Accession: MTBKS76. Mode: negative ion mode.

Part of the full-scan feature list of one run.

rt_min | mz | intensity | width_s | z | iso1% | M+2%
33.78 | 1048.392 | 1.7e3 | 14 | - | - | -
33.78 | 508.733 | 1.5e3 | 10 | - | - | -
33.78 | 1033.432 | 1.2e3 | 12 | - | - | -
33.82 | 1389.624 | 1.4e4 | 12 | 1 | 64 | -
33.82 | 565.194 | 4.6e3 | 14 | 1 | 31 | -
33.82 | 717.311 | 4.6e3 | 14 | - | - | -
33.82 | 162.954 | 3.4e3 | 113 | - | - | -
33.82 | 1191.426 | 2.4e3 | 12 | 1 | 55 | 79
33.82 | 1344.625 | 2.2e3 | 9 | - | - | -
33.82 | 1049.398 | 2.0e3 | 12 | - | - | -
33.82 | 417.094 | 1.9e3 | 89 | - | - | -
33.82 | 1031.397 | 1.7e3 | 12 | - | - | -
33.82 | 1057.396 | 1.7e3 | 10 | - | - | -
33.82 | 732.817 | 1.3e3 | 20 | - | - | -
33.86 | 453.139 | 3.1e3 | 17 | - | - | -
33.90 | 1088.533 | 1.2e4 | 15 | 1 | 71 | 23
33.94 | 1373.628 | 1.5e3 | 15 | 1 | 88 | -
34.03 | 1229.145 | 3.6e3 | 13 | 1 | 62 | -
34.03 | 1229.481 | 2.6e3 | 11 | - | - | -
34.03 | 457.209 | 1.4e3 | 13 | - | - | -
34.12 | 579.173 | 3.7e3 | 12 | - | - | -
34.12 | 801.299 | 1.7e3 | 13 | - | - | -
34.12 | 594.219 | 1.3e3 | 15 | - | - | -
34.15 | 752.311 | 3.8e3 | 10 | - | - | -
34.15 | 1421.643 | 3.2e3 | 19 | 1 | 81 | -
34.15 | 548.214 | 2.6e3 | 19 | - | - | -
34.15 | 806.799 | 2.2e3 | 22 | - | - | -
34.15 | 946.502 | 1.4e3 | 14 | - | - | -
34.19 | 881.367 | 3.0e3 | 14 | 1 | 36 | -
34.19 | 731.278 | 2.6e3 | 12 | 1 | 31 | -
34.19 | 750.295 | 2.6e3 | 9 | 2 | 98 | -
34.19 | 732.314 | 2.5e3 | 14 | 2 | 89 | -
34.19 | 607.298 | 1.6e3 | 9 | - | - | -
34.19 | 314.950 | 1.5e3 | 67 | - | - | -
34.23 | 716.301 | 1.4e4 | 12 | 2 | 61 | -
34.23 | 1455.595 | 1.2e4 | 9 | 1 | 71 | -
34.23 | 931.254 | 9.1e3 | 12 | 1 | 39 | -
34.23 | 1341.587 | 6.8e3 | 12 | 1 | 59 | -
34.23 | 803.282 | 2.1e3 | 9 | - | - | -
34.23 | 534.235 | 2.1e3 | 12 | - | - | -
34.23 | 1137.663 | 1.2e3 | 52 | - | - | -
34.27 | 1209.557 | 7.8e3 | 12 | 1 | 50 | -
34.27 | 242.944 | 2.8e3 | 555 | - | - | -
34.27 | 569.076 | 1.4e3 | 27 | - | - | -
34.31 | 180.973 | 1.8e3 | 52 | - | - | -
34.31 | 728.307 | 1.7e3 | 20 | - | - | -
34.31 | 753.298 | 1.3e3 | 10 | - | - | -
34.35 | 1375.631 | 1.1e4 | 10 | 1 | 63 | -
34.35 | 737.324 | 7.2e3 | 19 | 1 | 35 | -
34.35 | 767.316 | 4.2e3 | 17 | 2 | 63 | -
34.35 | 1035.503 | 4.0e3 | 10 | 1 | 38 | -
34.35 | 687.317 | 3.5e3 | 17 | 2 | 69 | -
34.35 | 710.319 | 2.8e3 | 15 | 2 | 88 | -
34.35 | 174.956 | 2.3e3 | 84 | - | - | -
34.35 | 705.335 | 2.0e3 | 10 | - | - | -
34.35 | 691.320 | 1.6e3 | 32 | - | - | -
34.35 | 289.950 | 1.3e3 | 32 | - | - | -
34.35 | 724.315 | 1.3e3 | 15 | - | - | -
34.39 | 1459.625 | 1.2e4 | 24 | 1 | 63 | 25
34.39 | 718.818 | 1.1e4 | 15 | 2 | 47 | -
34.39 | 752.310 | 4.0e3 | 15 | 2 | 69 | -
34.39 | 805.294 | 2.2e3 | 27 | - | - | -
34.39 | 820.305 | 2.0e3 | 22 | 2 | 107 | -
34.43 | 723.290 | 1.8e3 | 15 | - | - | -
34.43 | 497.203 | 1.7e3 | 17 | - | - | -
34.47 | 745.273 | 2.8e3 | 15 | - | - | -
34.52 | 1094.541 | 1.7e3 | 17 | - | - | -
34.52 | 329.699 | 1.4e3 | 493 | - | - | -
34.52 | 484.177 | 1.3e3 | 10 | - | - | -
34.56 | 276.921 | 1.4e3 | 85 | - | - | -
34.56 | 418.905 | 1.3e3 | 20 | - | - | -
34.60 | 1095.527 | 2.1e3 | 10 | - | - | -
34.60 | 387.166 | 1.5e3 | 12 | - | - | -
34.64 | 455.192 | 1.6e3 | 10 | - | - | -
34.68 | 1158.534 | 3.1e3 | 9 | - | - | -
34.68 | 174.956 | 2.5e3 | 61 | - | - | -
34.72 | 667.225 | 8.3e3 | 14 | 1 | 30 | -
34.72 | 1240.597 | 5.9e3 | 14 | 1 | 46 | -
34.72 | 753.317 | 3.6e3 | 13 | 2 | 94 | -
34.72 | 478.061 | 2.2e3 | 874 | - | - | -
34.72 | 668.254 | 1.9e3 | 377 | - | - | -
34.72 | 190.928 | 1.3e3 | 17 | - | - | -
34.76 | 751.301 | 1.3e4 | 13 | 2 | 75 | -
34.76 | 694.305 | 8.0e3 | 11 | 2 | 127 | -
34.76 | 712.293 | 5.2e3 | 11 | - | - | -
34.76 | 1413.614 | 4.4e3 | 11 | - | - | -
34.76 | 785.296 | 3.6e3 | 11 | - | - | -
34.76 | 671.301 | 3.4e3 | 9 | 2 | 55 | -
34.76 | 358.655 | 2.9e3 | 11 | - | - | -
34.76 | 839.286 | 2.4e3 | 16 | - | - | -
34.76 | 1041.643 | 2.3e3 | 133 | - | - | -
34.76 | 629.245 | 2.2e3 | 20 | - | - | -
34.76 | 834.363 | 1.3e3 | 111 | - | - | -
34.79 | 1379.579 | 1.3e4 | 11 | 1 | 59 | 81
34.79 | 804.289 | 7.8e3 | 11 | 2 | 82 | -
34.79 | 1391.121 | 5.3e3 | 9 | - | - | -
34.79 | 1348.631 | 3.7e3 | 33 | 1 | 49 | -
34.79 | 1447.576 | 3.4e3 | 11 | - | - | -
34.79 | 819.287 | 2.5e3 | 7 | - | - | -
34.79 | 1387.589 | 2.2e3 | 13 | - | - | -
